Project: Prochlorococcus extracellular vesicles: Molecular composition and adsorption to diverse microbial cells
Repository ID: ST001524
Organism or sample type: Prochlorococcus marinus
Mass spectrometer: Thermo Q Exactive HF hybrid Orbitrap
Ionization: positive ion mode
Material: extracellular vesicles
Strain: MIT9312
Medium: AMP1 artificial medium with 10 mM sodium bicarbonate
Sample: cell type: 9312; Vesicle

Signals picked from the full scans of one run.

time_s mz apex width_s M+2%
1378 562.860 9.1e5 23 -
1378 332.901 8.7e5 23 -
1378 752.807 7.5e5 25 -
1378 308.885 7.5e5 20 -
1379 482.823 1.4e6 30 -
1379 522.841 1.1e6 26 -
1380 398.872 1.6e6 25 17
1380 584.842 1.2e6 26 -
1380 438.859 1.1e6 27 -
1380 606.823 7.6e5 34 -
1383 460.841 1.4e6 30 -
1383 690.806 1.0e6 31 -
1383 522.816 1.0e6 30 -
1384 544.825 1.1e6 26 -
1384 570.809 9.6e5 48 -
1384 588.788 8.2e5 31 -
1384 504.836 7.2e5 21 -
1384 676.773 6.9e5 29 -
1389 106.972 2.2e6 18 -
1390 119.082 1.1e6 4 -
1390 85.077 1.0e6 5 -
1390 103.087 1.0e6 4 -
1392 83.061 2.7e6 9 -
1396 382.878 9.3e5 67 -
1397 408.869 1.8e6 71 -
1397 550.869 9.7e5 68 -
1397 382.903 9.1e5 72 -
1397 822.743 8.7e5 49 -
1398 696.852 9.3e5 65 -
1400 106.972 3.0e6 11 -
1402 749.803 1.3e6 43 -
1402 612.870 9.5e5 67 -
1402 877.748 9.3e5 41 -
1402 633.851 1.8e6 68 -
1402 866.758 1.4e6 46 -
1402 844.724 1.3e6 47 -
1402 845.757 1.1e6 53 -
1402 784.743 1.0e6 42 -
1402 888.708 9.5e5 22 -
1402 827.742 7.4e5 18 -
1402 253.932 7.1e5 63 -
1405 447.850 1.9e6 67 -
1405 855.766 1.4e6 38 -
1407 403.886 1.4e6 69 -
1407 425.868 1.3e6 63 -
1408 85.077 1.2e6 4 -
1408 103.087 8.7e5 5 -
1410 209.972 5.2e6 72 -
1410 106.972 3.1e6 21 -
1410 835.757 1.3e6 38 -
1410 729.793 1.1e6 34 -
1410 253.962 8.7e5 72 -
1410 572.851 7.1e5 65 -
1411 296.918 3.7e7 73 -
1411 526.883 3.4e7 70 -
1411 380.900 3.1e7 71 -
1411 548.865 2.2e7 68 -
1411 464.883 1.9e7 70 -
1411 716.830 1.9e7 66 -
1411 610.865 1.8e7 67 -
1411 694.848 1.7e7 66 -
1411 800.812 1.5e7 62 -
1411 358.918 1.4e7 72 -
1411 442.901 1.1e7 68 -
1411 778.830 1.0e7 66 -
1411 862.813 5.1e6 62 -
1411 811.803 3.4e6 44 -
1411 831.812 2.8e6 37 -
1411 711.757 2.6e6 40 -
1411 747.830 2.5e6 40 -
1411 873.803 2.3e6 35 -
1411 528.888 1.6e6 63 -
1411 663.847 1.1e6 17 -
1411 832.313 9.3e5 17 -
1411 738.812 8.8e6 65 -
1411 758.821 3.7e6 39 -
1411 769.812 3.1e6 47 -
1411 780.801 2.2e6 39 -
1411 685.829 1.5e6 37 -
1411 625.787 1.5e6 43 -
1411 815.748 1.5e6 39 -
1411 696.820 1.3e6 21 -
1411 659.778 1.2e6 55 -
1411 718.802 1.2e6 36 -
1411 824.764 1.1e6 38 -
1411 843.305 1.1e6 31 -
1411 667.794 1.0e6 37 -
1411 185.115 9.6e5 68 -
1411 709.784 9.5e5 43 -
1411 689.775 8.9e5 34 -
1411 665.820 8.5e5 21 -
1411 643.838 8.3e5 20 -
1411 759.322 7.9e5 29 -
1411 790.322 7.3e5 15 -
1411 621.856 7.0e5 8 -
1412 632.847 2.0e7 67 -
1412 592.829 9.7e6 67 -
1412 884.794 9.4e6 56 -
1412 614.811 9.4e6 66 -
1412 822.794 7.5e6 63 -
1412 826.739 5.1e6 50 -
1412 742.757 4.4e6 58 -
1412 760.794 4.2e6 61 -
1412 853.794 3.6e6 48 -
1412 789.821 2.8e6 40 -
1412 727.821 2.5e6 38 -
1412 381.878 1.8e6 68 -
1412 674.838 1.7e6 28 -
1412 605.793 1.6e6 37 -
1412 487.868 1.3e6 68 -
1412 707.811 1.1e6 20 -
1412 634.852 1.1e6 63 -
1412 885.296 1.0e6 20 -
1412 866.725 1.0e6 38 -
1412 593.807 8.7e5 56 -
1412 770.313 8.0e5 28 -
1412 817.721 7.6e5 30 -
1412 868.730 7.4e5 33 -
1413 318.900 4.4e7 72 -
1413 424.864 2.2e7 70 -
1413 570.847 1.6e7 67 -
1413 420.867 1.4e7 69 -
1413 508.847 1.1e7 68 -
1413 636.793 1.1e7 63 -
1413 530.829 9.5e6 63 -
1413 212.936 8.3e6 73 -
1413 720.775 6.6e6 60 -
1413 804.759 5.5e6 59 5
1413 844.775 3.0e6 49 -
1413 527.887 2.7e6 70 -
1413 398.885 2.6e6 68 -
1413 549.869 1.8e6 67 -
1413 870.703 1.6e6 43 -
1413 553.814 1.6e6 63 -
1413 889.748 1.3e6 59 -
1413 795.739 1.1e6 40 -
1413 762.766 1.0e6 32 -
1413 620.798 8.4e5 55 -
1413 773.757 8.3e5 37 -
1413 783.778 6.8e5 40 -
1414 676.811 9.9e6 67 4
1414 764.739 7.8e6 59 6
1414 842.803 4.5e6 50 -
1414 837.729 2.0e6 39 -
1414 753.748 1.3e6 32 -
1414 740.784 1.1e6 40 -
1414 854.296 1.0e6 14 -
1414 687.802 1.0e6 39 -
1414 594.805 9.3e5 63 -
1414 718.834 9.2e5 60 -
1414 699.800 7.9e5 36 -
1414 865.286 7.7e5 14 -
1415 895.785 2.2e6 39 -
1415 848.721 1.7e6 46 -
1415 700.767 1.4e6 40 -
1415 771.784 1.3e6 38 -
1415 885.797 1.3e6 56 -
1415 448.864 1.1e6 64 -
1415 656.802 9.5e5 29 -
1415 886.761 8.9e5 38 -
1415 812.305 8.6e5 38 -
1415 554.825 8.4e5 49 -
1415 897.757 8.0e5 30 -
1416 813.775 1.3e6 41 -
1416 320.904 9.9e5 76 -
1416 846.749 8.5e5 39 -
1416 488.869 7.4e5 68 -
1417 248.931 1.8e6 72 -
1417 342.898 1.7e6 71 -
1417 801.313 1.2e6 41 -
1417 751.775 1.1e6 38 -
1417 731.755 9.6e5 39 -
1417 637.798 9.3e5 60 -
1417 359.922 7.9e5 67 -
1417 888.741 7.6e5 9 -
1418 354.895 9.7e6 71 -
1418 235.921 3.0e6 72 -
1418 678.772 1.9e6 40 -
1418 236.933 1.8e6 73 -
1418 875.775 1.7e6 40 -
1418 169.949 1.2e6 72 -
1418 186.957 9.0e5 68 -
1419 446.846 3.3e7 69 -
1419 208.938 3.1e7 73 -
1419 486.839 2.8e7 67 3
1419 552.810 2.3e7 67 -
1419 252.928 2.2e7 72 -
1419 314.903 2.0e7 72 -
1419 658.775 1.5e7 64 -
1419 654.829 1.4e7 67 -
1419 592.803 1.2e7 66 -
1419 358.892 8.4e6 70 -
1419 698.794 7.5e6 66 -
1419 698.766 5.9e6 62 -
1419 782.775 5.4e6 63 -
1419 526.833 3.8e6 67 -
1419 864.783 2.4e6 36 -
1419 717.833 1.9e6 67 -
1419 791.794 1.6e6 44 -
1419 514.834 1.3e6 61 -
1419 793.766 1.2e6 36 -
1419 857.739 8.8e5 36 -
1419 859.712 8.3e5 40 -
1419 404.887 7.4e5 69 -
1419 509.851 7.2e5 64 -
1419 128.954 5.0e8 75 -
1419 274.910 1.2e8 72 -
1419 302.905 2.6e6 72 -
1419 802.781 1.3e6 38 -
1419 593.832 9.0e5 63 -
1419 890.709 8.1e5 28 -
1420 705.839 1.9e6 43 -
1420 276.914 1.9e6 73 -
1420 170.950 8.9e5 71 -
1421 833.785 2.0e6 41 -
1422 342.886 1.1e6 72 -
1425 168.946 8.2e7 74 -
1425 236.922 1.7e6 72 -
1425 297.921 1.4e6 74 -
1425 739.815 1.1e6 46 -
1425 466.887 7.6e5 62 -
1426 234.918 1.2e8 73 -
1426 340.882 6.0e7 71 -
1426 380.874 4.4e7 70 -
1426 402.882 2.6e7 71 -
1426 486.865 1.9e7 70 -
1426 129.957 5.8e6 73 -
1426 275.914 3.3e6 71 -
1426 319.903 1.8e6 71 -
1426 615.815 7.9e5 62 -
1426 142.967 7.2e5 73 -
1434 845.715 8.3e5 22 -
1435 830.781 9.0e5 21 -
1436 719.744 7.2e5 21 -
1437 130.958 3.5e6 73 -
1437 834.726 1.0e6 10 -
1439 755.819 9.8e5 21 -
1439 872.773 9.5e5 21 -
1439 746.799 6.8e5 22 -
1440 861.781 1.5e6 24 -
1440 777.800 1.3e6 21 -
1440 735.808 9.5e5 21 -
1440 881.791 8.9e5 13 -
1440 839.802 8.5e5 16 -
1440 774.793 6.8e5 15 -
1441 850.791 1.8e6 23 -
1441 819.791 1.4e6 21 -
1441 766.808 1.4e6 22 -
1441 797.809 1.1e6 21 -
1441 788.791 9.0e5 15 -
1441 298.922 8.5e5 71 -
1441 785.785 7.4e5 13 -
1443 841.772 8.4e5 17 -
1444 808.799 1.6e6 22 -
1444 892.782 1.2e6 21 -
1444 105.043 2.7e7 38 -
1444 274.936 1.5e7 74 -
1444 169.980 1.2e7 75 -
1444 106.972 3.4e6 27 -
1444 147.998 2.5e6 52 -
1444 104.009 1.7e6 60 -
1445 724.817 1.1e6 22 -
1445 713.826 7.9e5 21 -
1448 736.750 1.5e6 22 -
1448 842.714 1.3e6 22 -
1448 776.768 1.3e6 17 -
1448 858.776 9.6e5 22 -
1448 869.768 7.7e5 13 -
1448 860.749 6.9e5 21 -
1449 502.813 7.3e6 22 -
1449 568.784 6.7e6 22 10
1449 648.821 6.0e6 20 11
1449 732.804 5.3e6 20 11
1449 670.803 4.2e6 21 -
1449 674.749 4.0e6 21 -
1449 816.786 3.9e6 21 -
1449 608.777 3.7e6 21 11
1449 524.821 3.3e6 21 -
1449 692.785 2.9e6 22 -
1449 546.803 2.8e6 21 -
1449 608.803 2.6e6 21 -
1449 630.785 2.6e6 22 -
1449 794.804 2.6e6 21 -
1449 652.767 2.4e6 23 -
1449 714.770 2.3e6 21 -
1449 754.786 2.2e6 22 -
1449 780.713 2.2e6 23 -
1449 838.767 1.9e6 22 -
1449 714.738 1.7e6 22 -
1449 798.750 1.5e6 21 -
1449 820.733 1.5e6 23 -
1449 758.732 1.3e6 21 -
1449 878.788 1.0e6 19 -
1449 827.778 8.1e5 7 -
1450 356.856 1.6e7 20 6
1450 396.848 1.4e7 20 7
1450 542.857 1.1e7 18 9
1450 462.820 8.8e6 21 7
1450 564.839 6.6e6 20 9
1450 418.856 6.3e6 16 -
1450 480.857 5.4e6 19 9
1450 626.839 5.2e6 20 11
1450 502.839 5.0e6 20 -
1450 440.838 4.8e6 21 -
1450 330.877 4.8e6 13 -
1450 710.822 4.6e6 20 -
1450 586.821 4.0e6 22 -
1450 436.841 4.0e6 21 -
1450 690.723 1.9e6 6 -
1450 796.687 1.4e6 4 -
1450 370.869 1.0e6 20 -
1450 374.867 7.6e5 19 -
1450 836.707 7.5e5 5 -
1450 730.710 7.4e5 4 -
1450 774.706 7.2e5 5 -
1450 858.689 7.1e5 4 -
1450 792.740 7.1e5 6 -
1451 290.884 3.2e7 10 6
1451 334.874 1.3e7 13 6
1451 224.912 8.2e6 10 -
1451 396.874 7.7e6 12 -
1451 458.875 3.4e6 10 -
1451 584.758 3.3e6 5 -
1451 518.787 3.2e6 6 -
1451 748.778 2.5e6 6 -
1451 832.759 1.8e6 6 -
1451 602.795 1.7e6 8 -
1451 624.751 1.6e6 5 -
1451 562.777 1.4e6 5 -
1451 540.795 1.4e6 8 -
1451 668.741 1.3e6 5 -
1451 770.759 1.3e6 7 -
1451 646.760 1.3e6 6 -
1451 708.759 1.2e6 7 -
1451 810.778 1.2e6 10 -
1451 624.777 1.1e6 6 -
1451 730.746 1.1e6 6 -
1451 752.724 9.2e5 6 -
1451 854.740 7.5e5 7 -
1451 812.661 7.1e5 4 -
1452 250.892 3.3e7 11 7
1452 184.920 2.7e7 12 7
1452 312.892 1.0e7 10 6
1452 412.823 7.3e6 8 12
1452 268.902 7.0e6 10 -
1452 478.794 4.1e6 8 16
1452 580.813 3.9e6 8 17
1452 228.910 3.7e6 12 -
1452 374.892 3.3e6 10 -
1452 642.814 3.0e6 8 18
1452 664.796 2.9e6 8 17
1452 518.813 2.6e6 8 -
1452 456.813 2.4e6 7 -
1452 726.796 2.3e6 8 -
1452 686.778 2.1e6 6 -
1452 600.732 1.7e6 6 -
1452 452.816 1.6e6 7 -
1452 764.752 1.5e6 6 -
1452 94.046 1.4e6 71 -
1452 848.735 1.1e6 7 -
1452 706.697 1.1e6 6 -
1452 662.733 8.7e5 6 -
1452 786.733 8.1e5 7 -
1452 684.714 7.9e5 6 -
1452 724.732 7.2e5 7 -
1452 640.724 6.8e5 6 -
1453 144.927 1.2e8 14 7
1453 306.858 1.5e7 9 14
1453 372.830 8.5e6 9 15
1453 558.831 6.6e6 9 16
1453 350.848 6.3e6 9 13
1453 412.848 4.0e6 9 -
1453 428.796 3.5e6 9 -
1453 496.831 3.2e6 9 14
1453 434.830 2.7e6 9 -
1453 494.768 2.6e6 8 -
1453 474.849 2.5e6 9 -
1453 596.787 2.2e6 9 -
1453 346.851 2.1e6 7 -
1453 680.770 1.9e6 8 -
1453 534.761 1.6e6 7 -
1453 742.770 1.4e6 7 -
1453 702.752 1.2e6 7 -
1453 472.788 1.1e6 8 -
1453 185.954 1.1e6 12 -
1453 414.846 1.1e6 10 -
1453 618.769 1.1e6 8 -
1453 576.804 8.0e5 9 -
1453 468.790 7.5e5 7 -
1453 578.752 7.3e5 7 -
1453 556.769 7.1e5 8 -
1453 430.795 7.1e5 7 -
1453 640.751 7.0e5 7 -
1453 658.788 1.4e6 7 -
1453 616.706 7.9e5 8 -
1454 266.866 2.0e7 11 14
1454 328.866 4.8e6 11 16
1454 284.876 2.3e6 10 -
1454 512.805 1.6e6 9 -
1454 103.087 1.4e6 5 -
